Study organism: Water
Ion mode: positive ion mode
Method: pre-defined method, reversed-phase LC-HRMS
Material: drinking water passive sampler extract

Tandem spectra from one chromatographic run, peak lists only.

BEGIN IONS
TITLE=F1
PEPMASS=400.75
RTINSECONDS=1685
57.0683 54
109.0967 63
184.8873 51
283.2565 88
283.2635 100
311.2938 87
327.0729 55
327.0780 53
385.2313 77
399.2460 57
END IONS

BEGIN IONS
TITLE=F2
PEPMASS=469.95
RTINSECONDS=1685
184.8854 21
327.0729 24
383.1484 28
439.1987 22
441.2958 100
442.3079 40
443.2118 26
443.3241 22
457.3220 19
459.1822 38
END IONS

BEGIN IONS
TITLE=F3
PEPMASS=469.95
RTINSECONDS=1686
184.8856 21
232.0907 15
327.0758 19
439.2020 17
441.2992 100
442.3083 30
443.2004 27
443.3393 17
459.1705 19
459.1856 18
END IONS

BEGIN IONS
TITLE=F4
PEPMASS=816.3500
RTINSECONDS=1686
651.4359 26
693.4617 25
723.4982 100
723.5322 38
724.5067 57
737.3956 30
737.4223 33
744.4839 24
787.3397 24
804.4761 36
END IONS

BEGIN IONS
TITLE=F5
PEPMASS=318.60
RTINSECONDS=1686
57.0694 42
98.9821 27
135.0407 44
161.0944 100
311.1653 35
311.2941 82
312.3005 35
312.3328 79
312.3576 81
313.3731 24
END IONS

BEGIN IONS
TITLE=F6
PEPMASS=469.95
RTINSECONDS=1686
184.8894 18
327.0758 26
383.1378 17
439.1961 19
441.2992 100
442.3024 25
443.2034 27
443.3038 16
443.3334 18
459.1736 19
END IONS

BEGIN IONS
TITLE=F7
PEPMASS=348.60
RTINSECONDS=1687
57.0673 27
95.0828 32
203.0476 28
210.1112 100
284.2903 35
284.2974 32
326.9592 46
326.9643 62
326.9719 41
327.0760 55
END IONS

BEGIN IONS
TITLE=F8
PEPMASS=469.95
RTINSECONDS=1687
57.0695 20
184.8857 23
327.0862 20
383.1380 24
441.2995 100
442.3086 32
443.2066 33
443.3307 30
457.3287 20
459.1708 35
END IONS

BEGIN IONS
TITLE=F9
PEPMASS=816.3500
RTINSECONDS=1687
651.4041 33
723.5024 100
723.5100 90
724.4921 33
724.4996 32
724.5148 29
724.5223 37
725.5013 29
737.4189 30
744.4997 41
END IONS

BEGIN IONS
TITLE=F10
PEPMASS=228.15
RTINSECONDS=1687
55.0525 85
57.0684 100
57.0705 91
69.0683 54
77.0359 54
77.0384 63
79.0524 71
105.0688 60
207.0296 52
215.1241 94
END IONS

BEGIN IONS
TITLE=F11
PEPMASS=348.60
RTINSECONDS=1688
57.0684 31
203.0496 38
210.1010 52
210.1071 100
326.9567 37
326.9643 51
326.9745 35
327.0709 46
327.0811 42
328.9625 31
END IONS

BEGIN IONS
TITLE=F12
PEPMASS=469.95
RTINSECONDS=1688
57.0684 18
184.8838 21
327.0786 29
439.1993 29
441.2965 100
442.2998 26
443.2036 22
443.3041 18
457.3257 18
459.1768 23
END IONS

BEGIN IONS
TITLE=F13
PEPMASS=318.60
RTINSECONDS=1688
135.0391 50
135.0424 69
161.0945 100
161.0981 76
311.2917 73
311.2967 68
312.3180 67
312.3279 66
312.3577 92
312.3626 89
END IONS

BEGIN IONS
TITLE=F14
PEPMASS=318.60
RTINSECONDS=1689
57.0705 36
135.0424 68
161.0945 97
311.1605 29
311.2967 72
312.3031 25
312.3254 100
312.3626 82
313.3285 32
313.3683 29
END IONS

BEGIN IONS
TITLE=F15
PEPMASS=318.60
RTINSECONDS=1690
57.0684 44
69.0695 34
71.0837 24
135.0441 45
161.0946 100
311.2993 59
312.3280 82
312.3479 41
312.3578 82
313.3262 25
END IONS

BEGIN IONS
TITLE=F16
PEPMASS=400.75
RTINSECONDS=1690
57.0674 60
109.0998 57
164.9174 62
184.8876 67
184.8914 58
283.2593 89
283.2664 100
311.2943 90
399.1737 64
399.1794 74
END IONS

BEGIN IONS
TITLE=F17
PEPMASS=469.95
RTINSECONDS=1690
184.8857 28
327.0735 24
439.2053 23
441.2966 100
442.2969 28
442.3087 27
443.2096 25
443.3367 19
457.3378 22
459.1769 30
END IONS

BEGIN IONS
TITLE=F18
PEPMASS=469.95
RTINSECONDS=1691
57.0663 15
184.8876 19
327.0785 17
439.1993 22
441.2995 100
442.3027 24
443.2184 16
443.3159 18
443.3337 25
459.1859 25
END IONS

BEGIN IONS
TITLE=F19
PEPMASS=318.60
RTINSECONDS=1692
57.0684 28
81.0683 24
109.0998 25
135.0424 54
161.0963 70
311.1655 35
311.2968 44
312.3280 69
312.3602 100
313.3634 30
END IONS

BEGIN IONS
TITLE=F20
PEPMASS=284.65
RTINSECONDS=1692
57.0684 89
69.0694 51
81.0683 86
89.0584 52
95.0841 51
201.0440 100
201.0480 81
266.9963 51
267.0032 82
279.0926 59
END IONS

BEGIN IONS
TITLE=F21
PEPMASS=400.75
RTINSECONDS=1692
69.0683 67
109.0983 64
164.9173 61
283.2638 91
283.2685 100
311.2940 90
327.0757 97
327.0808 59
385.2344 60
385.2399 69
END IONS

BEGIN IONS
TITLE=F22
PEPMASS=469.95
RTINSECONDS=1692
57.0684 18
327.0757 18
439.1960 25
441.2932 100
442.2964 25
443.1974 31
443.3038 21
443.3304 22
444.1998 19
459.1795 29
END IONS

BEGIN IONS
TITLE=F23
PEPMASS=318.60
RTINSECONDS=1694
57.0684 57
67.0521 34
135.0440 62
161.0927 98
311.1629 33
311.2917 94
312.3229 92
312.3601 100
313.2738 32
313.3633 41
END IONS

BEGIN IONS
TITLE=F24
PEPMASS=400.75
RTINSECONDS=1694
109.1012 66
184.8856 58
283.2545 57
283.2592 96
283.2639 100
311.2892 62
326.9667 51
327.0759 53
327.0810 58
327.0860 54
END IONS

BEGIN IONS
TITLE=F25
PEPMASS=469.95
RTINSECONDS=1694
184.8875 27
327.0733 30
439.2021 21
441.2934 100
442.3055 40
443.1976 29
443.3306 20
457.3346 22
457.3616 19
459.1797 24
END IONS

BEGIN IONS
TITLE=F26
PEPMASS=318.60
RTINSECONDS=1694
57.0684 49
109.0998 22
135.0391 73
161.0945 88
311.1605 26
311.2917 50
312.3229 70
312.3651 100
313.3210 34
313.3608 28
END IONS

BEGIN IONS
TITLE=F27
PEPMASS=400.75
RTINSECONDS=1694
184.8856 69
283.2615 100
283.2686 86
311.2867 64
311.2991 56
327.0784 71
383.3192 56
385.2346 80
399.1763 58
399.1848 74
END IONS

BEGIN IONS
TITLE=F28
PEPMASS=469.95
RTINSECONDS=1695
184.8913 18
327.0810 24
383.1378 24
439.2051 19
441.2993 100
442.2937 27
443.2005 15
443.2153 15
443.3365 27
459.1737 39
END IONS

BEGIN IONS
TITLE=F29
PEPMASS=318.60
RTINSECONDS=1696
57.0705 49
135.0408 53
161.0964 100
311.2919 47
311.2969 53
312.3256 79
312.3306 81
312.3430 45
312.3504 57
312.3629 89
END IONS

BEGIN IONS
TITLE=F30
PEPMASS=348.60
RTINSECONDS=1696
57.0684 50
58.0654 29
210.1093 100
210.1154 57
326.9594 55
326.9669 48
326.9746 36
327.0685 32
327.0761 41
327.0837 36
END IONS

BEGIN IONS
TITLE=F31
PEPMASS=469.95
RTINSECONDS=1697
184.8896 18
327.0762 27
439.1967 27
439.2084 19
441.2997 100
442.2941 28
443.2098 22
443.3162 23
443.3369 22
459.1801 25
END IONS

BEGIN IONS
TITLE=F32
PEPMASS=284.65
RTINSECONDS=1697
57.0674 100
71.0861 40
81.0684 32
102.0929 44
201.0403 47
201.0443 59
201.0483 62
250.9655 40
266.9966 50
279.0883 47
END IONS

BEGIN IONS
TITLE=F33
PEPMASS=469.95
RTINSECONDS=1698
184.8836 24
439.1990 19
439.2108 19
441.3021 100
442.2964 21
442.3083 22
443.2092 20
443.3363 19
459.1765 26
461.3027 27
END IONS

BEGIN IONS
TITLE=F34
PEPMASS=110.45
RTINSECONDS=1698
55.0535 70
58.0642 41
62.9286 100
65.0374 36
67.0532 50
77.0383 39
79.0536 40
80.9722 25
91.0527 39
93.0433 22
END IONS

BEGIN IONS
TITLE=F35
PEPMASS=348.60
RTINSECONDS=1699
57.0684 37
69.0694 38
203.0514 49
210.1070 98
210.1110 100
326.9615 62
326.9666 53
326.9716 44
327.0732 46
327.0859 45
END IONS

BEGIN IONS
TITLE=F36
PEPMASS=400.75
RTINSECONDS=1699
55.0514 52
57.0684 55
109.0983 52
184.8836 52
184.8913 50
283.2590 100
311.2940 52
327.0706 79
385.2344 61
399.1818 59
END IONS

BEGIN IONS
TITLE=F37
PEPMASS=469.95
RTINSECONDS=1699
57.0683 22
184.8873 22
200.8648 21
327.0781 28
383.1485 19
441.2960 100
442.3021 35
443.2060 30
443.3361 28
459.1853 22
END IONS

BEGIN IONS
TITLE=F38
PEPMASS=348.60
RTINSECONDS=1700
57.0673 48
109.0982 38
203.0513 42
210.1069 100
210.1109 91
326.9588 65
326.9664 92
326.9740 51
327.0730 51
327.0806 58
END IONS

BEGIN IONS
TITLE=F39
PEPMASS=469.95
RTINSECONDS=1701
327.0807 19
383.1458 16
439.1960 20
441.2990 100
442.2993 29
443.2002 25
443.3244 22
443.3362 27
457.3703 18
459.1854 21
END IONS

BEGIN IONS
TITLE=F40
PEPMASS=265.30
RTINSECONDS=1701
55.0535 12
57.0683 31
69.0682 12
71.0848 12
88.0742 16
102.0885 10
256.2634 100
256.2679 69
257.2644 23
257.2689 15
END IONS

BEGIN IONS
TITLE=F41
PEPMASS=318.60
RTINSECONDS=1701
161.0961 100
311.2890 62
311.2940 65
311.2990 54
312.3202 63
312.3277 90
312.3351 57
312.3575 79
312.3649 93
312.3698 85
END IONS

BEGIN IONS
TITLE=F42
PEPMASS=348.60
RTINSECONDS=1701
57.0683 36
57.0705 30
210.1049 51
210.1089 100
326.9614 54
326.9665 60
327.0757 40
327.0807 36
327.9674 31
328.9622 31
END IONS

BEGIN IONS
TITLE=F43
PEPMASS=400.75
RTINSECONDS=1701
57.0683 59
109.0997 63
164.9173 62
184.8874 64
283.2614 100
311.2940 71
327.0833 61
383.3217 59
385.2398 62
399.1732 61
END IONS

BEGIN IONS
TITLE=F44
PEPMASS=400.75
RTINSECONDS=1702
57.0694 51
184.8873 73
184.8911 45
283.2542 66
283.2612 100
311.2914 60
311.2988 49
327.0705 55
385.2369 46
397.3270 42
END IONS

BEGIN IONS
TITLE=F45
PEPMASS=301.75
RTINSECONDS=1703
57.0694 32
69.0694 21
81.0707 20
91.0526 32
135.0422 55
161.0872 24
161.0943 100
212.2407 23
298.3076 24
298.3124 25
END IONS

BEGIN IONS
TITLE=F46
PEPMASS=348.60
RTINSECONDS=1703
81.0707 58
203.0493 50
210.1028 50
210.1109 100
326.9613 82
326.9715 60
326.9765 58
327.0781 45
327.0832 52
327.9597 46
END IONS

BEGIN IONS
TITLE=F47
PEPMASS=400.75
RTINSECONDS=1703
57.0683 52
69.0694 43
184.8873 52
283.2565 43
283.2612 73
283.2660 100
311.2914 48
311.3013 48
327.0756 43
385.2314 46
END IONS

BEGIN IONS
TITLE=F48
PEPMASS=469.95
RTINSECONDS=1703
184.8854 39
327.0806 23
383.1430 22
439.1988 31
440.2114 22
441.2959 100
442.3051 34
443.1971 27
443.3301 39
459.1762 40
END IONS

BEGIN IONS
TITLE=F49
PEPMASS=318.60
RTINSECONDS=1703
57.0705 58
135.0423 77
161.0944 100
232.0757 53
311.1652 31
311.2915 65
312.3053 30
312.3301 81
312.3549 93
313.3655 31
END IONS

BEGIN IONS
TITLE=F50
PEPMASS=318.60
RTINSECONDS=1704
135.0423 41
135.0455 38
161.0961 84
311.2940 53
312.3252 57
312.3301 66
312.3351 42
312.3525 50
312.3624 100
312.3723 38
END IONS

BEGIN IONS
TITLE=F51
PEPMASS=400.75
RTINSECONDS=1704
184.8893 64
215.1239 49
283.2614 89
283.2684 75
311.2915 72
311.2964 64
327.0757 83
385.2315 57
385.2426 48
399.1817 100
END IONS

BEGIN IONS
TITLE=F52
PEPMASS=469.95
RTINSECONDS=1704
184.8874 24
327.0757 26
439.2048 30
441.2961 100
442.2964 40
443.1973 23
443.3066 30
443.3391 23
457.3372 24
459.1794 34
END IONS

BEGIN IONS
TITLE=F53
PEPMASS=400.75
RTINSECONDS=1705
57.0673 55
57.0705 49
71.0836 43
111.0424 47
184.8875 50
215.1302 44
283.2639 100
311.2917 53
311.2991 65
327.0784 59
END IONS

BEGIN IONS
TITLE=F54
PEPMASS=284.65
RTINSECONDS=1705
57.0684 100
57.0705 77
71.0848 53
149.0195 56
201.0421 72
201.0481 99
250.9697 46
267.0010 47
279.0880 56
279.0950 75
END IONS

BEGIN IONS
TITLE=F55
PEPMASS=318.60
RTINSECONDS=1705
57.0694 52
135.0407 64
135.0440 66
161.0927 74
161.0980 79
311.2892 65
311.2942 58
312.3254 90
312.3576 100
312.3700 70
END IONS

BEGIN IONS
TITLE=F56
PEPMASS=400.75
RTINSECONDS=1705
57.0684 81
95.0842 47
111.0424 49
184.8837 54
283.2568 75
283.2615 85
283.2662 100
283.2710 63
311.3016 50
327.0759 53
END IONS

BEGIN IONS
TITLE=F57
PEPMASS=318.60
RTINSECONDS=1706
135.0422 50
161.0943 100
161.0996 38
232.0755 53
312.3201 52
312.3250 40
312.3300 52
312.3350 54
312.3573 60
312.3622 68
END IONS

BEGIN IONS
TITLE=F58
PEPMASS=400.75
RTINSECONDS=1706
57.0694 93
129.0514 55
129.0546 82
283.2612 100
311.2889 66
311.2938 99
327.0806 75
383.3298 77
397.3269 63
399.1759 60
END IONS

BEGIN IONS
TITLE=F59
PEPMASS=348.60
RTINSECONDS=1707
57.0694 32
69.0694 42
203.0533 30
210.1089 100
210.1129 58
326.9663 72
326.9714 41
326.9765 24
327.0730 38
327.0780 26
END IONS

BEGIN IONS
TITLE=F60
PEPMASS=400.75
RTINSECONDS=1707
111.0423 73
129.0514 58
184.8854 61
215.1300 59
283.2612 98
283.2683 79
283.2730 78
311.2963 100
327.0755 71
399.1843 58
END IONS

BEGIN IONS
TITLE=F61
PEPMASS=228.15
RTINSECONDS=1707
55.0535 100
57.0694 98
71.0824 49
77.0358 50
77.0383 54
79.0523 48
190.9995 47
207.0314 54
215.1218 75
215.1280 57
END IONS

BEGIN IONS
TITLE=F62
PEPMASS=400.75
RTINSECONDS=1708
57.0694 51
111.0408 59
184.8855 60
184.8912 54
215.1301 46
283.2614 100
311.2915 77
327.0808 51
385.2288 56
385.2894 44
END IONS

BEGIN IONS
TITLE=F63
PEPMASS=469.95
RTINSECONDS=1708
57.0683 28
109.0982 24
327.0757 30
439.1989 23
441.2696 24
441.2991 100
442.2964 26
443.2091 27
443.3303 25
459.1764 34
END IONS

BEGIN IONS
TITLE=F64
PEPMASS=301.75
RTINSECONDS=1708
55.0525 20
57.0683 61
57.0705 19
81.0708 20
91.0527 25
135.0374 24
135.0439 60
161.0944 100
161.1015 53
298.3126 20
END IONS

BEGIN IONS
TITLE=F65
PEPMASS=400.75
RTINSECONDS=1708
184.8874 85
215.1260 84
283.2614 100
283.2708 72
311.2915 70
311.2965 79
327.0782 69
383.3328 78
385.2343 87
385.2426 75
END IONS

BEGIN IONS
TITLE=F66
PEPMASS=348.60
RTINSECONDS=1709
203.0474 34
203.0534 44
210.1028 44
210.1089 93
326.9614 84
326.9665 100
327.0757 44
327.9623 40
327.9674 38
328.9596 36
END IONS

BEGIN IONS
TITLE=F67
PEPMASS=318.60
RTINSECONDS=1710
57.0673 44
135.0423 60
161.0944 100
204.0789 26
232.0714 54
311.1677 30
311.2990 53
312.3227 88
312.3624 85
313.3333 32
END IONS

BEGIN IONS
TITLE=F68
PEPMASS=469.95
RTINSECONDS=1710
184.8893 39
439.1989 37
441.2990 100
441.3256 50
442.3022 44
443.2002 43
443.3332 38
455.3011 39
457.3492 40
459.1824 43
END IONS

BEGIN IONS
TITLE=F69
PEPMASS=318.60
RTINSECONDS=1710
57.0684 36
135.0407 47
161.0944 80
232.0715 56
311.1604 34
311.2966 60
312.3303 71
312.3427 42
312.3600 100
313.3682 30
END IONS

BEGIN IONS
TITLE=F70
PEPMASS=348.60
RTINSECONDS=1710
57.0673 39
95.0814 42
203.0515 36
210.1050 88
210.1111 97
326.9641 100
327.9599 40
327.9701 59
328.9547 39
328.9623 41
END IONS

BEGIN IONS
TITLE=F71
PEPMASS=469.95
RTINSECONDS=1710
184.8894 31
327.0783 33
383.1350 31
439.2020 54
441.2992 100
442.2965 34
443.1974 36
443.3157 40
457.3344 30
459.1856 33
END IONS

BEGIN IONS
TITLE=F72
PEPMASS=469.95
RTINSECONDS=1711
164.9173 27
184.8856 24
383.1515 19
439.2020 24
441.2963 100
442.3054 23
443.2093 28
443.3304 25
457.3194 22
459.1826 41
END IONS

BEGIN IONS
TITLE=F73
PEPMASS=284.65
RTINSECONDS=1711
57.0673 92
201.0420 36
201.0480 56
201.0520 38
250.9585 34
250.9674 100
266.9940 58
267.0009 70
279.0902 37
279.0949 42
END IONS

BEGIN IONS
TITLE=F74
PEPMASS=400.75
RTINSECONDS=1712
57.0683 58
81.0670 53
95.0841 54
109.1012 59
184.8874 55
283.2614 100
311.2915 68
311.2965 73
312.2979 56
327.0732 56
END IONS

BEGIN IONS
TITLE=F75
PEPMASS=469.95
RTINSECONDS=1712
184.8874 30
327.0782 38
439.2137 29
441.2961 100
442.2964 33
443.2003 36
443.2151 29
443.3126 32
443.3333 30
459.1704 34
END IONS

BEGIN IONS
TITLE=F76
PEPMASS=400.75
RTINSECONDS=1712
57.0683 39
109.0982 41
184.8874 39
283.2519 38
283.2567 54
283.2661 100
311.2841 42
311.2915 38
327.0782 74
399.1733 41
END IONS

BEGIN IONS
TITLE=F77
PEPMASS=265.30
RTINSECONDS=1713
55.0525 14
57.0673 31
57.0694 32
71.0836 20
88.0755 19
95.0814 15
102.0899 12
256.2657 100
256.2994 13
257.2667 21
END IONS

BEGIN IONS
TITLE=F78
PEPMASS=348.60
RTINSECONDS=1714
73.0450 36
73.0474 26
203.0513 31
210.1109 59
210.1170 35
326.9664 100
327.0730 30
327.0781 32
327.9622 27
327.9698 29
END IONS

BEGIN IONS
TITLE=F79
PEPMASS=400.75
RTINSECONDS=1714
73.0438 60
109.0997 58
149.0228 99
184.8854 52
283.2565 64
283.2612 84
283.2660 69
311.2914 100
327.0781 52
385.2341 66
END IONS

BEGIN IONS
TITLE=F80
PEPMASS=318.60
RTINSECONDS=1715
57.0673 37
109.1026 20
135.0406 58
161.0943 100
232.0756 28
311.1675 20
311.2988 72
312.3325 70
312.3647 84
313.3679 58
END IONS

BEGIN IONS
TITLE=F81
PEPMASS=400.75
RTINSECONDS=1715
95.0854 50
184.8854 62
184.8892 55
283.2636 100
311.2864 47
327.0705 50
327.0755 53
327.0806 72
385.2341 49
399.1759 47
END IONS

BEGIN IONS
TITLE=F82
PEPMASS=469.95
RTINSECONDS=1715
184.8854 39
439.1958 46
441.2930 100
442.2962 59
443.2000 52
443.3094 39
443.3301 44
455.3099 41
457.3401 40
459.1702 60
END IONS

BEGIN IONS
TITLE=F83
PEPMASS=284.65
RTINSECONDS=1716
57.0683 66
201.0419 55
201.0459 68
250.9628 75
250.9739 57
251.9645 51
266.9915 70
266.9961 100
279.0924 59
279.0971 46
END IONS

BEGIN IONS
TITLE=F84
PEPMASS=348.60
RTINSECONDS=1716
203.0473 24
203.0513 23
210.1089 54
326.9638 100
326.9740 73
326.9791 30
327.9647 35
327.9698 30
328.9595 30
328.9671 22
END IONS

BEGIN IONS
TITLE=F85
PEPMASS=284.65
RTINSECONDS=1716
57.0683 70
71.0835 45
201.0419 43
201.0459 54
250.9628 82
250.9672 95
266.9893 63
266.9961 95
267.0007 100
279.0948 57
END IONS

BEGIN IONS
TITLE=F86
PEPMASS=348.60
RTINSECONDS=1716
73.0450 29
203.0453 25
203.0533 35
210.1068 54
210.1109 34
326.9588 59
326.9664 100
326.9740 42
327.9597 33
327.9673 31
END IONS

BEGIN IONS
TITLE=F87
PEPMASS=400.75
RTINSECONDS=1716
81.0695 46
109.0982 45
164.9172 42
184.8854 48
184.8892 100
283.2589 82
283.2660 71
311.2939 74
385.2314 42
385.2369 42
END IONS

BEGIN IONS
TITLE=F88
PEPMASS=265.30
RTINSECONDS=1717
57.0684 35
57.0716 18
88.0703 11
88.0729 16
109.0998 11
256.2635 100
256.2770 25
256.2973 12
257.2601 12
257.2646 23
END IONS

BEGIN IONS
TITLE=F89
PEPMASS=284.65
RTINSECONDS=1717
57.0673 86
57.0694 83
88.0729 50
201.0401 49
201.0461 56
201.0521 45
250.9630 56
250.9697 78
267.0010 100
279.0950 48
END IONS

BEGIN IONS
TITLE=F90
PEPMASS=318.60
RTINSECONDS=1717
57.0694 40
135.0407 66
161.0945 95
232.0758 39
311.1629 29
311.2917 57
311.3016 48
312.3055 34
312.3254 81
312.3626 100
END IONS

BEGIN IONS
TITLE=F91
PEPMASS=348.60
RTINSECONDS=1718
73.0451 48
203.0535 47
210.1050 66
210.1091 71
210.1131 50
326.9616 92
326.9667 100
326.9718 86
326.9768 48
327.9676 43
END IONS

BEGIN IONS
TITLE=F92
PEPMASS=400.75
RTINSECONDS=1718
81.0670 42
164.9174 43
184.8875 63
283.2662 93
283.2710 57
311.2966 100
327.0758 53
385.2318 57
385.2400 40
399.1791 66
END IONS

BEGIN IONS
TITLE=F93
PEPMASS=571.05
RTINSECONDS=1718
89.0585 100
133.0821 91
133.0854 97
177.1087 38
177.1125 33
327.2003 36
522.5961 31
531.2353 35
553.3890 30
553.3956 44
END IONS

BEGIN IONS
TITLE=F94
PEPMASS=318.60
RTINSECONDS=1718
55.0525 32
57.0684 39
135.0456 47
161.0927 100
232.0779 28
311.1653 33
311.2966 78
312.3228 81
312.3600 86
313.3657 32
END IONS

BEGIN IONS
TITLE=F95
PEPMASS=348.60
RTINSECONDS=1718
57.0684 40
73.0451 47
203.0515 69
210.1090 87
210.1151 48
326.9616 100
326.9692 93
327.0783 32
327.9599 33
327.9650 38
END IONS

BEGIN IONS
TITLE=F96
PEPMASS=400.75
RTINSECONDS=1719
184.8875 72
283.2567 89
283.2638 100
311.2941 80
327.0733 56
327.0783 60
373.2010 54
385.2289 61
385.2345 59
399.1762 54
END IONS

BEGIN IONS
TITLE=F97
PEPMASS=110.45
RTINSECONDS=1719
55.0535 36
58.0642 63
62.9286 100
64.9253 23
65.0374 18
67.0520 28
77.0359 26
79.0536 23
91.0527 25
93.0433 25
END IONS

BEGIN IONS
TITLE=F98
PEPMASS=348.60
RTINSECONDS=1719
73.0451 35
203.0495 37
203.0535 33
210.1050 50
210.1111 71
326.9641 100
326.9692 85
326.9793 31
327.9701 35
331.2093 29
END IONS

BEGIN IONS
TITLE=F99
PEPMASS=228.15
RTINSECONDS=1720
55.0525 73
55.0546 83
57.0684 98
57.0705 78
79.0523 64
93.0690 61
191.0034 64
207.0315 100
215.1198 64
215.1239 100
END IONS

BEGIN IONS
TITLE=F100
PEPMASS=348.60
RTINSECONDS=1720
95.0841 37
184.8855 48
203.0494 61
210.1131 79
326.9615 88
326.9691 100
326.9793 46
327.9650 62
328.9572 38
331.2118 39
END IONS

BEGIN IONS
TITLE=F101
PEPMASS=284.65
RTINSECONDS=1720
57.0673 100
57.0694 89
69.0683 53
201.0421 75
201.0480 68
250.9674 98
250.9719 68
266.9963 87
267.0009 76
279.0973 66
END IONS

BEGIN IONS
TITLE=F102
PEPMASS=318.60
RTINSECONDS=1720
135.0423 38
161.0962 73
311.2916 53
311.2966 54
311.3015 43
312.3203 45
312.3278 69
312.3377 40
312.3526 68
312.3600 100
END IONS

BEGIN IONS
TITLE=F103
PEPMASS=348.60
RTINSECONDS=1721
58.0632 52
203.0494 86
203.0554 61
203.0594 41
210.1111 98
326.9666 100
327.9701 47
328.9597 49
328.9674 67
331.2118 43
END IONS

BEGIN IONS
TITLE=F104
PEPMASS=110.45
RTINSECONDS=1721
55.0535 31
58.0642 100
59.0719 25
62.9275 100
64.9264 25
65.0373 22
67.0520 22
79.0535 19
91.0527 26
93.0432 21
END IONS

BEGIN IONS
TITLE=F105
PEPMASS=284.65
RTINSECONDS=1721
57.0673 100
57.0694 93
201.0400 68
201.0500 59
250.9629 83
250.9673 93
266.9962 79
266.9985 79
279.0902 96
279.0949 83
END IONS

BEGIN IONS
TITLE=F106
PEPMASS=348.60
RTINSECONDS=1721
57.0694 40
73.0451 28
192.0991 28
203.0474 65
210.1049 79
266.9985 29
326.9640 100
327.9623 36
328.9571 38
331.2219 32
END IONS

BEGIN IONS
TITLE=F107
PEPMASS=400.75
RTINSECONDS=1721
71.0848 36
109.0968 34
184.8874 52
200.8609 38
283.2614 100
311.2866 50
327.0757 59
385.2095 45
385.2316 64
399.1733 39
END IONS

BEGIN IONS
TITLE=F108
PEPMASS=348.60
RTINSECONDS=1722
185.0421 37
203.0494 66
210.1069 100
210.1110 75
210.1171 36
326.9538 35
326.9665 69
326.9716 67
327.0833 36
331.2066 40
END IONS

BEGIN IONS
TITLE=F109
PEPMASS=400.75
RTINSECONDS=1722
184.8836 59
184.8874 49
283.2566 91
283.2637 99
283.2684 100
311.2866 50
311.2940 60
311.3014 49
385.2398 53
399.1761 50
END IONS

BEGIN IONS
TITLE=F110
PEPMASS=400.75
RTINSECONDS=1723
283.2543 52
283.2638 100
311.2916 73
311.2966 63
311.3015 48
385.2234 56
385.2289 51
385.2372 57
399.1790 54
399.2491 48
END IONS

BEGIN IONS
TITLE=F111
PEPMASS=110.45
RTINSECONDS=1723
55.0525 22
58.0642 100
59.0719 30
62.9275 90
64.9253 19
67.0520 13
79.0523 14
80.9722 12
91.0527 12
93.0433 15
END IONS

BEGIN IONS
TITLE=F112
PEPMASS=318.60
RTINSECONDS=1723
57.0673 47
135.0407 44
161.0944 57
311.1628 24
311.2966 100
312.2881 21
312.3278 79
312.3600 84
313.3209 25
313.3632 38
END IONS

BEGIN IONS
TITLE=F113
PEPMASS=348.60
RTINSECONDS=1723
185.0421 46
203.0514 100
203.0574 65
210.1049 83
210.1090 96
210.1131 69
326.9565 43
326.9641 91
326.9691 83
327.9624 46
END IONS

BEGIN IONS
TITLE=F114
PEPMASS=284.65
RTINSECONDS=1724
57.0683 83
201.0420 88
201.0480 61
201.0539 53
250.9651 50
250.9718 45
267.0008 67
279.0878 44
279.0925 100
279.0972 51
END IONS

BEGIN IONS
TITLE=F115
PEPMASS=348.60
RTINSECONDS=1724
57.0694 31
185.0420 43
203.0514 100
210.1008 26
210.1069 61
210.1130 55
326.9614 32
326.9665 31
327.9674 27
331.2091 38
END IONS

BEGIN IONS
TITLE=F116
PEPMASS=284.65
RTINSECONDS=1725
57.0694 79
201.0440 100
201.0500 84
250.9673 93
250.9718 54
266.9916 73
267.0031 60
279.0878 55
279.0925 60
279.0972 83
END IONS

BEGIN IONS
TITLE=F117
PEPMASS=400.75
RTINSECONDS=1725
164.9191 83
283.2542 48
283.2590 82
283.2637 100
311.2841 43
311.2890 39
311.2940 58
385.2260 41
385.2315 44
399.1817 60
END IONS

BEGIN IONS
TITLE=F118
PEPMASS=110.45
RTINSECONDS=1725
55.0514 8
55.0535 9
58.0642 100
59.0719 24
62.9286 55
64.9264 11
69.0437 8
77.0371 6
91.0526 7
93.0432 7
END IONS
